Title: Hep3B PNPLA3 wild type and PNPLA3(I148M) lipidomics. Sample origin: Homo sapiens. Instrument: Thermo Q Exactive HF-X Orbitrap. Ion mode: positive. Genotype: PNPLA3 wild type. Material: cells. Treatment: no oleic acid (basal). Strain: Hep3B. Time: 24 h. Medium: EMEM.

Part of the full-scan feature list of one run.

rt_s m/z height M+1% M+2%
581 768.4931 2.3e6 - -
581 547.4717 2.0e6 31 -
581 780.4692 9.8e5 65 -
581 856.5106 9.8e5 - -
581 819.5118 9.6e5 - -
581 1510.0829 9.1e5 94 -
581 814.5595 9.1e5 - -
581 784.5664 7.7e5 - -
581 524.5038 5.9e5 - -
581 730.1648 5.8e5 - -
582 857.5131 8.9e5 - -
582 1460.0658 8.3e5 94 -
582 924.2691 5.8e5 84 81
583 726.5431 1.8e6 38 -
583 774.5722 1.5e6 58 -
583 780.6382 1.1e6 - -
583 774.2178 7.8e5 - -
583 786.9657 7.3e5 - -
583 580.4701 6.7e5 - -
583 736.5464 6.2e5 - -
584 730.5973 1.8e6 - -
584 743.5406 1.7e6 29 -
584 724.7990 1.3e6 - -
584 766.5949 1.2e6 - -
584 730.6367 7.7e5 - -
584 737.3568 5.7e5 - -
585 736.3429 1.4e6 - -
585 812.5428 8.7e5 - -
585 713.5466 5.6e5 - -
586 1040.6720 1.3e6 60 -
586 1589.0630 1.0e6 81 -
586 708.5540 6.0e5 - -
586 725.7915 5.8e5 - -
586 730.4180 5.6e5 - -
587 1735.0836 1.5e6 120 61
587 1593.0213 7.8e5 78 -
587 767.5987 5.6e5 - -
588 881.5148 4.6e6 51 17
588 788.5221 3.9e6 56 -
588 1597.0317 2.5e6 99 51
